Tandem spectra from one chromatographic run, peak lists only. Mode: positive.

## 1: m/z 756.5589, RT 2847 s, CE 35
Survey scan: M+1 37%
285.0391 ... 17, 291.1388 ... 6, 315.3121 ... 15, 317.3858 ... 16, 319.3813 ... 6, 335.4021 ... 7, 338.2777 ... 21, 351.3676 ... 11, 353.0684 ... 5, 382.0600 ... 20, 455.3611 ... 16, 478.2760 ... 55, 494.4600 ... 20, 496.4669 ... 100, 500.5010 ... 93, 502.2933 ... 27, 503.3950 ... 17, 517.5734 ... 15, 531.3568 ... 8, 541.5242 ... 9, 545.5436 ... 64, 573.3652 ... 86, 577.4627 ... 16, 584.3640 ... 4, 599.5522 ... 43, 627.4368 ... 32, 694.5251 ... 4, 702.5978 ... 52, 709.7017 ... 16, 713.2917 ... 14, 728.0212 ... 6, 734.5306 ... 9, 737.8729 ... 34, 738.9868 ... 11

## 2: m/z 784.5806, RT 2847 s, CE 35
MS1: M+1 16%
317.3006 ... 11, 364.1577 ... 46, 387.4650 ... 75, 413.2434 ... 24, 443.3715 ... 11, 477.4706 ... 100, 478.2018 ... 43, 497.5914 ... 16, 500.3247 ... 58, 503.3956 ... 26, 504.3500 ... 52, 520.2477 ... 28, 521.2557 ... 71, 528.4169 ... 15, 643.5165 ... 86, 671.6284 ... 23, 687.0552 ... 5, 696.5577 ... 9, 710.7101 ... 13, 738.2355 ... 15, 743.9850 ... 43, 752.3594 ... 12

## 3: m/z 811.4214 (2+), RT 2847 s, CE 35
308.1618 ... 3, 456.2964 ... 2, 666.0743 ... 15, 666.9722 ... 3, 680.1211 ... 47, 681.0016 ... 7, 722.6801 ... 14, 723.5761 ... 3, 727.7242 ... 4, 728.5613 ... 2, 736.5969 ... 100, 737.5081 ... 22, 787.9058 ... 11, 788.5887 ... 12, 793.2828 ... 6, 794.2145 ... 5, 801.8317 ... 7, 994.5179 ... 4, 1065.5515 ... 7, 1066.6837 ... 4, 1164.5161 ... 19, 1165.5416 ... 11, 1166.7002 ... 3, 1221.5530 ... 8, 1222.5516 ... 4

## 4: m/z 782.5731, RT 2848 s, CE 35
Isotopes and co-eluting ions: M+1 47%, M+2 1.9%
502.4269 ... 100, 511.1412 ... 5, 520.3615 ... 37, 552.1213 ... 12, 581.6497 ... 7, 599.3669 ... 3, 601.7216 ... 4, 703.1294 ... 5, 724.1891 ... 3, 763.8372 ... 16

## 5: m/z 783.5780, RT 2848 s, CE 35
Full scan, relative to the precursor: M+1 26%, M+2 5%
497.0815 ... 3, 502.4517 ... 100, 503.5790 ... 37, 520.3916 ... 92, 521.0654 ... 3, 554.0587 ... 23, 560.4611 ... 2, 599.2821 ... 22, 617.6819 ... 14, 641.7100 ... 17, 719.3738 ... 7, 728.6962 ... 9

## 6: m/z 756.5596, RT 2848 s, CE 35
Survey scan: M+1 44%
285.2032 ... 7, 401.0977 ... 19, 418.1610 ... 7, 444.8954 ... 7, 478.3647 ... 86, 495.9833 ... 37, 496.5880 ... 43, 500.3814 ... 100, 511.4631 ... 14, 518.1644 ... 29, 528.1851 ... 5, 544.5657 ... 22, 545.4631 ... 19, 554.9688 ... 59, 559.4921 ... 15, 573.3975 ... 43, 575.3654 ... 4, 600.5541 ... 23, 601.2404 ... 9, 709.7651 ... 52, 710.5991 ... 16, 728.3914 ... 9, 738.5792 ... 19, 740.3769 ... 9

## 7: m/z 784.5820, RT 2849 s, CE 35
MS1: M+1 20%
350.9679 ... 23, 387.2078 ... 41, 395.1447 ... 24, 403.3495 ... 14, 477.4775 ... 44, 478.7237 ... 22, 502.5204 ... 100, 503.3641 ... 49, 504.3225 ... 37, 505.6863 ... 23, 507.4634 ... 11, 520.7518 ... 34, 522.3500 ... 52, 579.0475 ... 24, 583.3809 ... 23, 600.6667 ... 32, 601.4212 ... 13, 611.8599 ... 8, 624.6294 ... 19, 625.7430 ... 10, 643.0164 ... 41, 643.6487 ... 44, 671.2584 ... 14, 686.3508 ... 49, 723.6733 ... 37, 733.7816 ... 26, 766.2282 ... 59

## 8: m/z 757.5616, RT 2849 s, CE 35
420.3293 ... 3, 422.4396 ... 18, 423.1567 ... 5, 438.0110 ... 3, 447.3667 ... 3, 467.1891 ... 3, 471.2161 ... 4, 478.3458 ... 60, 479.0663 ... 7, 496.3822 ... 57, 497.3682 ... 38, 500.3112 ... 100, 501.3405 ... 28, 502.3945 ... 10, 503.5212 ... 9, 505.1556 ... 4, 518.0164 ... 9, 519.2991 ... 5, 524.6002 ... 8, 527.2556 ... 3, 528.0611 ... 8, 545.5740 ... 44, 573.3266 ... 34, 574.3630 ... 20, 610.4888 ... 10, 626.9201 ... 2, 690.3735 ... 14, 725.2118 ... 8, 739.6360 ... 5, 740.8430 ... 8, 742.1848 ... 22

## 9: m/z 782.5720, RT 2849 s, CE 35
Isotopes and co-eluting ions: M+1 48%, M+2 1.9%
283.2986 ... 15, 411.4933 ... 9, 477.4846 ... 16, 501.9247 ... 56, 520.3616 ... 100, 599.8535 ... 5, 722.3948 ... 6, 723.4973 ... 7, 765.6359 ... 55

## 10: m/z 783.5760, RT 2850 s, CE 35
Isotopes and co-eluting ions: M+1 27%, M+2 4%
443.0568 ... 13, 469.2553 ... 6, 502.3983 ... 100, 503.4448 ... 24, 520.3943 ... 100, 521.3820 ... 60, 543.1857 ... 16, 574.2795 ... 8, 599.2758 ... 17, 600.3070 ... 2, 732.4284 ... 3, 758.5109 ... 8

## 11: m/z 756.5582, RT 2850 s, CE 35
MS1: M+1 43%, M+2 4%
359.4271 ... 8, 394.3392 ... 16, 472.3610 ... 17, 478.5396 ... 100, 479.4547 ... 3, 496.4623 ... 72, 497.2540 ... 26, 500.3173 ... 75, 513.3464 ... 12, 518.3987 ... 26, 527.3275 ... 38, 545.5262 ... 22, 548.4855 ... 5, 573.4919 ... 4, 606.3649 ... 9, 615.3876 ... 22, 642.7471 ... 7, 696.4423 ... 8, 710.0408 ... 3, 732.2551 ... 21, 734.9955 ... 13, 738.5092 ... 12

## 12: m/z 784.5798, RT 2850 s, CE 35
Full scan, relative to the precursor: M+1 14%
274.2341 ... 9, 282.9512 ... 9, 319.3262 ... 39, 328.3748 ... 13, 337.4022 ... 23, 349.1120 ... 50, 387.1699 ... 27, 411.0168 ... 28, 477.3863 ... 42, 502.3737 ... 98, 503.8444 ... 97, 504.6067 ... 19, 521.6143 ... 71, 522.6690 ... 75, 553.5327 ... 22, 571.3551 ... 52, 575.3583 ... 24, 599.6118 ... 19, 601.8262 ... 6, 643.5089 ... 100, 741.9564 ... 12, 766.9282 ... 31

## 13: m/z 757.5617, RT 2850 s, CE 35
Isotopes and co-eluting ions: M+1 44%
419.5067 ... 10, 424.2560 ... 2, 440.7252 ... 4, 463.0806 ... 10, 476.2512 ... 2, 477.7732 ... 11, 478.4569 ... 39, 496.4655 ... 100, 497.3886 ... 9, 499.3422 ... 3, 500.4387 ... 88, 502.4508 ... 6, 517.5544 ... 7, 519.2082 ... 3, 527.7377 ... 2, 532.4625 ... 20, 546.5828 ... 4, 550.4515 ... 2, 572.6397 ... 11, 573.5971 ... 9, 574.7272 ... 9, 606.9291 ... 4, 685.3922 ... 11, 699.9899 ... 4, 729.3054 ... 5, 730.4573 ... 4, 738.6378 ... 33, 739.6534 ... 25, 741.1554 ... 6

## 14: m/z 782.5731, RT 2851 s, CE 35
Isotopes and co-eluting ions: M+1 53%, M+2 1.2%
265.1462 ... 16, 317.2706 ... 3, 447.4300 ... 8, 502.3947 ... 100, 520.2549 ... 51, 559.3104 ... 7, 599.3008 ... 9, 634.8466 ... 13, 641.1772 ... 3, 643.5728 ... 8, 653.7288 ... 2, 672.4771 ... 5

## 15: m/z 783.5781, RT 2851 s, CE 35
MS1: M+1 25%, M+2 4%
314.1132 ... 8, 502.3712 ... 100, 503.4964 ... 35, 520.3057 ... 43, 521.3106 ... 13, 599.5880 ... 6

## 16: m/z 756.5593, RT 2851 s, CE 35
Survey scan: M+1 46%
299.2766 ... 4, 312.9958 ... 6, 335.1844 ... 11, 393.4265 ... 5, 420.2218 ... 4, 438.8242 ... 50, 442.5336 ... 5, 453.3620 ... 24, 461.2585 ... 8, 478.3575 ... 67, 490.7048 ... 37, 496.1652 ... 82, 496.8030 ... 34, 500.4896 ... 100, 502.3514 ... 13, 518.4332 ... 19, 527.0383 ... 5, 527.7646 ... 16, 544.1140 ... 14, 545.4473 ... 64, 573.3989 ... 36, 575.1611 ... 8, 577.3353 ... 8, 615.3776 ... 20, 626.6472 ... 10, 673.2723 ... 10, 710.1918 ... 31, 720.9893 ... 4, 730.1145 ... 46, 733.2718 ... 11, 737.8925 ... 11, 739.6203 ... 4

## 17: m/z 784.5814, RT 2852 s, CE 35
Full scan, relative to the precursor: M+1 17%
222.2734 ... 9, 289.2531 ... 5, 334.3190 ... 16, 372.1772 ... 4, 387.2778 ... 45, 416.5000 ... 33, 478.2242 ... 19, 479.3129 ... 8, 487.2282 ... 7, 502.4910 ... 91, 504.4455 ... 97, 520.3010 ... 58, 521.4529 ... 9, 542.3750 ... 11, 589.6176 ... 22, 600.6020 ... 5, 643.4377 ... 100, 663.1912 ... 13, 712.3098 ... 15, 723.4764 ... 29, 756.5500 ... 27, 760.2834 ... 47, 766.9896 ... 46

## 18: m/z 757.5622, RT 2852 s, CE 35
335.2495 ... 22, 336.0645 ... 9, 414.2614 ... 14, 423.1627 ... 6, 424.3294 ... 19, 476.3013 ... 13, 478.2287 ... 100, 479.4789 ... 76, 496.0418 ... 80, 496.7136 ... 52, 500.2091 ... 73, 501.2644 ... 65, 543.2573 ... 22, 545.5594 ... 13, 546.5593 ... 21, 567.5317 ... 17, 573.7638 ... 24, 585.5255 ... 17, 609.5963 ... 30, 644.3310 ... 4, 678.9615 ... 14, 680.6337 ... 5, 688.4161 ... 13, 694.3940 ... 18, 721.8716 ... 12, 735.1055 ... 85, 736.2422 ... 51, 740.9085 ... 30

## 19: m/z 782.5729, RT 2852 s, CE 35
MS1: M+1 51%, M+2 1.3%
502.3939 ... 100, 520.3011 ... 55, 543.9904 ... 7, 558.9214 ... 17, 572.3170 ... 5, 599.5311 ... 13, 697.1273 ... 5, 722.4053 ... 3

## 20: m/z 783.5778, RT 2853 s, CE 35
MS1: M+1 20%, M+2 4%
469.1767 ... 3, 477.8979 ... 10, 490.9990 ... 6, 500.2391 ... 10, 502.3724 ... 100, 503.4531 ... 24, 520.3219 ... 19, 521.5880 ... 43, 599.5323 ... 30, 600.6168 ... 3, 666.3996 ... 9, 763.0599 ... 10

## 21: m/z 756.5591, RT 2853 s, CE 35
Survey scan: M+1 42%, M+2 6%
285.1343 ... 11, 355.0238 ... 3, 371.8574 ... 8, 460.2324 ... 5, 471.2673 ... 6, 478.3702 ... 70, 494.5810 ... 5, 496.4761 ... 90, 500.3581 ... 100, 518.6248 ... 3, 527.3977 ... 14, 529.7855 ... 14, 545.5469 ... 26, 559.1443 ... 11, 573.8785 ... 15, 577.5008 ... 2, 583.4805 ... 5, 584.4487 ... 5, 588.3737 ... 13, 614.6115 ... 15, 671.5284 ... 17, 673.0716 ... 31, 712.3629 ... 17, 719.4559 ... 18, 720.3445 ... 3, 738.7050 ... 13, 740.4759 ... 11

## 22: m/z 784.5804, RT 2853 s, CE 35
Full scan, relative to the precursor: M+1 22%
351.3367 ... 6, 420.4637 ... 5, 478.4029 ... 19, 502.5159 ... 85, 503.5007 ... 10, 504.4781 ... 15, 521.1702 ... 7, 522.2109 ... 9, 551.3634 ... 5, 575.2344 ... 4, 590.4251 ... 10, 625.4792 ... 12, 628.0068 ... 10, 643.3970 ... 100, 647.5372 ... 4, 725.0638 ... 7, 741.2498 ... 5

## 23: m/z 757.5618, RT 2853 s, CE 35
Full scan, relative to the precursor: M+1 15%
351.4071 ... 8, 379.0993 ... 4, 413.0429 ... 4, 441.3311 ... 2, 478.2565 ... 37, 479.4019 ... 5, 496.4336 ... 100, 497.3923 ... 27, 500.4293 ... 62, 501.3534 ... 19, 502.3077 ... 7, 506.4760 ... 6, 517.7906 ... 3, 518.4494 ... 3, 520.2982 ... 3, 521.0635 ... 7, 532.3929 ... 3, 545.4600 ... 11, 546.5465 ... 20, 571.2487 ... 6, 599.2890 ... 5, 643.7117 ... 5, 698.8415 ... 2, 711.4228 ... 5, 733.4681 ... 7, 738.6376 ... 8, 739.3051 ... 12, 740.1266 ... 7, 747.4306 ... 14

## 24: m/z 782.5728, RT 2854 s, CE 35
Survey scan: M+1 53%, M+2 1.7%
289.0045 ... 5, 405.1365 ... 11, 502.4172 ... 100, 520.3779 ... 34, 542.1172 ... 5, 553.5314 ... 6, 599.2221 ... 12, 607.0996 ... 15, 641.5095 ... 8, 678.6164 ... 20, 721.9777 ... 5, 753.8751 ... 3

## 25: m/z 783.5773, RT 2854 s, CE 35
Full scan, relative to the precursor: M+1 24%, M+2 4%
349.7046 ... 12, 502.2306 ... 100, 503.4496 ... 36, 520.4567 ... 28, 521.4500 ... 20, 561.0052 ... 16, 599.2177 ... 12, 604.2887 ... 2, 641.7520 ... 6, 751.4703 ... 4, 773.9558 ... 4

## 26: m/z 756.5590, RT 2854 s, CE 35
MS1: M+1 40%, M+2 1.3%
253.2577 ... 19, 257.9500 ... 5, 299.2958 ... 3, 335.0774 ... 15, 343.0401 ... 11, 384.4485 ... 9, 424.0630 ... 12, 435.4913 ... 4, 453.2215 ... 7, 470.2250 ... 20, 478.1515 ... 17, 493.9094 ... 11, 495.7814 ... 23, 496.4852 ... 78, 500.4222 ... 100, 501.5798 ... 4, 509.2448 ... 24, 513.5760 ... 2, 518.2842 ... 17, 527.4330 ... 32, 531.2871 ... 14, 545.3033 ... 30, 559.4722 ... 19, 572.0751 ... 4, 577.6845 ... 18, 592.7040 ... 17, 613.6595 ... 23, 615.7145 ... 3, 619.9095 ... 3, 649.8621 ... 5, 699.7546 ... 23, 724.1506 ... 3, 728.5133 ... 13, 738.5778 ... 6

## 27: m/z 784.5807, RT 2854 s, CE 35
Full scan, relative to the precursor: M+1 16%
292.0772 ... 9, 293.0507 ... 31, 320.3027 ... 17, 357.2515 ... 11, 411.4820 ... 15, 415.8083 ... 10, 478.3317 ... 5, 478.9349 ... 41, 502.3132 ... 55, 503.1707 ... 83, 521.3030 ... 40, 522.2275 ... 7, 547.9650 ... 19, 593.5634 ... 6, 606.0807 ... 15, 643.1508 ... 100, 651.1221 ... 28, 671.4047 ... 53, 766.5595 ... 21

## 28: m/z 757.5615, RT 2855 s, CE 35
285.1130 ... 2, 294.3123 ... 9, 298.9141 ... 6, 302.1282 ... 8, 321.1942 ... 3, 421.0314 ... 8, 449.1711 ... 4, 473.4465 ... 20, 478.3866 ... 100, 479.4677 ... 20, 485.2714 ... 8, 496.4194 ... 100, 497.3303 ... 18, 500.4434 ... 69, 501.2550 ... 40, 502.4677 ... 17, 518.9380 ... 4, 528.2134 ... 5, 545.3402 ... 31, 573.5743 ... 13, 574.4808 ... 16, 585.4442 ... 7, 587.3764 ... 4, 616.4245 ... 4, 637.5109 ... 7, 640.3978 ... 4, 721.2507 ... 4, 729.7418 ... 7, 739.9268 ... 10

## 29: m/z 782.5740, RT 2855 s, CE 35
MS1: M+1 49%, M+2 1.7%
319.6831 ... 2, 378.4300 ... 14, 443.0340 ... 3, 502.3764 ... 100, 503.3256 ... 15, 520.2280 ... 35

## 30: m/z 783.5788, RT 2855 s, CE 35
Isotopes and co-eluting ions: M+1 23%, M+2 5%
444.2860 ... 12, 502.4090 ... 94, 503.4017 ... 31, 520.3451 ... 100, 599.0659 ... 8, 726.7788 ... 2, 740.7109 ... 4, 747.0308 ... 4, 766.4025 ... 9

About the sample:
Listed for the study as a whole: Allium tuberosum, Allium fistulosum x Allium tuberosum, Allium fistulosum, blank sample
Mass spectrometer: LTQ-FT (Thermo Fisher Scientific)
Sample: tissue: leaf; organism: Allium fistulosum x Allium tuberosum; cultivar: Nakamidori
Dataset: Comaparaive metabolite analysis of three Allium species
